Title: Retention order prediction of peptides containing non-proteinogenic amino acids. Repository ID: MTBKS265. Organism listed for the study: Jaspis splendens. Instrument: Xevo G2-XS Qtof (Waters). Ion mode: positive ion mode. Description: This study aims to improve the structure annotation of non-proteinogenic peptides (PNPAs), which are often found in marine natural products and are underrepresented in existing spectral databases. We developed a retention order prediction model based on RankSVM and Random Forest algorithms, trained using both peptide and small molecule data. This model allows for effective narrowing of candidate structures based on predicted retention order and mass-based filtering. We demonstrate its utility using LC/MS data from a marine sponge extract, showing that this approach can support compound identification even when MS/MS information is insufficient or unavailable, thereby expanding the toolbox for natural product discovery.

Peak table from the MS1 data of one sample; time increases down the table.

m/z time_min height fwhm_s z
99.516 7.79 3.9e2 1 -
99.512 7.82 4.1e2 3 -
158.001 7.83 2.4e2 0 -
111.020 7.84 5.5e2 1 -
85.079 7.84 3.2e2 1 -
112.015 7.84 2.4e2 1 -
90.512 7.85 2.8e2 1 -
158.959 7.85 2.5e2 2 -
85.075 7.85 2.5e2 5 -
90.508 7.86 4.6e2 1 -
100.513 7.86 3.1e2 1 -
99.514 7.87 3.6e2 2 -
111.021 7.88 4.9e2 2 -
90.510 7.88 4.9e2 1 -
99.513 7.89 4.7e2 1 -
99.516 7.90 2.6e2 2 -
158.961 7.90 2.4e2 1 -
269.213 7.90 2.4e2 1 -
251.203 7.91 2.6e2 1 -
111.018 7.91 3.5e2 2 -
116.109 7.92 2.6e2 1 -
99.509 7.93 2.4e2 0 -
311.183 7.93 5.5e2 0 -
158.966 7.94 2.5e2 1 -
85.074 7.95 2.5e2 1 -
116.108 7.95 2.4e2 1 -
111.017 7.96 2.8e2 1 -
158.959 7.96 2.5e2 1 -
182.959 7.96 2.3e2 1 -
99.508 7.96 2.6e2 1 -
311.192 7.96 3.7e2 1 -
111.021 7.96 4.5e2 1 -
158.963 7.97 2.5e2 1 -
99.515 7.97 5.0e2 1 -
90.506 7.98 5.1e2 1 -
102.090 7.98 2.5e2 2 -
116.104 7.98 2.6e2 1 -
85.076 7.98 3.2e2 1 -
111.017 7.99 3.1e2 1 -
112.018 8.00 2.6e2 0 -
111.020 8.01 4.2e2 1 -
99.508 8.01 2.6e2 1 -
111.018 8.01 4.2e2 2 -
90.505 8.02 3.7e2 2 -
90.507 8.02 5.3e2 1 -
111.022 8.03 4.7e2 1 -
85.075 8.03 2.3e2 1 -
112.018 8.04 3.5e2 1 -
697.254 8.04 2.5e2 1 -
182.960 8.05 2.6e2 2 -
695.242 8.05 2.8e2 1 -
99.518 8.05 2.4e2 1 -
91.504 8.05 3.5e2 0 -
697.242 8.06 3.2e2 3 -
112.017 8.07 2.4e2 1 -
111.026 8.07 2.8e2 1 -
158.960 8.07 2.8e2 1 -
90.505 8.08 5.4e2 3 -
221.088 8.09 2.7e2 1 -
111.026 8.09 2.5e2 1 -
695.240 8.10 2.5e2 2 -
116.111 8.10 3.1e2 1 -
99.517 8.10 3.1e2 1 -
99.513 8.10 5.3e2 2 -
251.203 8.11 2.5e2 1 -
697.250 8.12 2.4e2 1 -
111.020 8.13 5.5e2 1 -
91.510 8.13 3.0e2 1 -
635.339 8.14 3.6e2 1 -
85.076 8.14 2.3e2 1 -
112.017 8.14 2.3e2 2 -
635.349 8.15 3.8e2 1 -
695.239 8.15 3.2e2 1 -
91.511 8.15 4.2e2 1 -
99.514 8.16 4.4e2 2 -
697.234 8.16 3.3e2 2 -
99.511 8.17 4.6e2 5 -
112.018 8.17 3.1e2 2 -
111.019 8.17 4.6e2 2 -
90.506 8.18 5.1e2 1 -
695.249 8.18 3.5e2 2 -
116.105 8.19 2.8e2 0 -
99.517 8.20 4.6e2 1 -
697.244 8.20 3.5e2 4 -
697.260 8.20 3.5e2 1 -
635.342 8.21 4.1e2 3 -
112.019 8.21 2.7e2 1 -
158.961 8.21 3.1e2 1 -
90.509 8.22 3.3e2 1 -
85.079 8.22 2.3e2 2 -
111.019 8.22 4.7e2 2 -
100.511 8.22 2.6e2 1 -
695.244 8.23 3.2e2 1 -
697.250 8.24 3.9e2 2 -
635.338 8.24 4.1e2 1 -
631.361 8.24 3.3e2 0 -
85.076 8.24 3.0e2 1 -
631.352 8.25 4.1e2 2 -
415.211 8.26 5.3e2 4 -
695.245 8.26 3.0e2 1 -
102.090 8.26 2.7e2 1 -
116.104 8.26 2.7e2 1 -
90.505 8.28 3.5e2 2 -
635.345 8.28 3.2e2 1 -
281.172 8.28 5.4e2 2 -
99.513 8.28 5.2e2 1 -
221.082 8.28 2.3e2 1 -
631.345 8.28 2.8e2 0 -
100.513 8.28 2.8e2 1 -
90.510 8.29 3.4e2 1 -
112.017 8.29 2.6e2 3 -
102.094 8.30 2.8e2 1 -
99.511 8.31 3.9e2 3 -
116.108 8.31 2.6e2 2 -
85.076 8.34 3.2e2 2 -
99.515 8.34 3.4e2 2 -
91.505 8.34 2.4e2 2 -
102.091 8.35 4.0e2 1 -
100.509 8.35 2.4e2 1 -
416.212 8.36 2.5e2 1 -
99.507 8.36 2.6e2 1 -
731.252 8.36 2.7e2 1 -
91.509 8.37 3.3e2 1 -
99.512 8.37 4.5e2 1 -
102.096 8.37 3.1e2 1 -
112.023 8.37 2.3e2 1 -
756.317 8.37 4.1e2 1 -
99.517 8.38 3.4e2 1 -
158.959 8.38 3.1e2 0 -
812.329 8.38 2.6e2 1 -
135.081 8.38 3.3e2 1 -
754.307 8.38 2.4e2 1 -
111.021 8.38 5.5e2 2 -
90.508 8.38 4.0e2 3 -
810.360 8.38 3.5e2 1 -
91.505 8.38 2.7e2 1 -
734.239 8.39 6.0e2 1 -
732.230 8.39 3.2e2 1 -
221.085 8.39 2.9e2 1 -
740.221 8.40 2.3e2 1 -
384.589 8.40 5.0e2 1 -
754.334 8.40 3.4e2 1 -
743.304 8.40 5.3e2 3 -
813.337 8.40 2.4e2 2 -
301.569 8.40 2.9e2 1 -
739.212 8.40 2.6e2 1 -
813.348 8.41 4.7e2 0 -
729.292 8.41 4.2e2 1 -
303.065 8.41 3.2e2 1 -
102.093 8.41 2.4e2 1 -
739.730 8.41 3.9e2 1 -
298.037 8.41 2.8e2 1 -
382.595 8.41 2.6e2 1 -
714.256 8.42 3.1e2 1 -
743.244 8.42 2.6e2 1 -
732.258 8.42 4.0e2 1 -
734.255 8.42 5.0e2 1 -
741.295 8.42 3.9e2 1 -
796.323 8.42 2.4e2 1 1
300.072 8.42 2.4e2 1 -
727.294 8.42 5.1e2 1 -
810.329 8.42 4.4e2 1 -
740.722 8.42 3.5e2 1 -
714.285 8.42 2.6e2 1 -
741.239 8.43 2.4e2 1 -
112.016 8.43 2.7e2 1 -
85.075 8.43 2.3e2 4 -
738.726 8.43 4.5e2 3 -
737.220 8.43 6.0e2 3 2
384.594 8.43 4.4e2 3 -
694.227 8.43 2.6e2 2 -
735.238 8.43 2.4e2 1 -
743.294 8.44 3.9e2 1 -
111.024 8.44 3.0e2 1 -
415.209 8.44 2.3e2 1 -
99.515 8.44 4.3e2 1 -
296.038 8.44 2.8e2 3 -
112.020 8.44 2.5e2 1 -
798.332 8.44 2.6e2 1 -
677.322 8.44 2.4e2 2 -
714.268 8.44 4.2e2 1 -
99.510 8.44 3.7e2 1 -
729.224 8.44 2.5e2 1 1
737.735 8.45 2.4e2 1 -
383.599 8.45 5.3e2 1 -
756.320 8.45 4.7e2 1 -
755.327 8.45 3.0e2 3 -
739.718 8.45 4.8e2 2 2
91.502 8.45 2.5e2 1 -
382.596 8.45 2.3e2 1 -
375.103 8.45 2.4e2 1 -
741.314 8.46 4.1e2 1 -
755.316 8.46 2.4e2 2 -
694.237 8.46 2.8e2 1 -
811.368 8.46 2.4e2 1 -
803.159 8.46 3.0e2 1 -
90.510 8.47 4.0e2 1 -
296.035 8.47 2.9e2 1 -
99.508 8.47 2.5e2 1 -
99.515 8.47 4.9e2 1 -
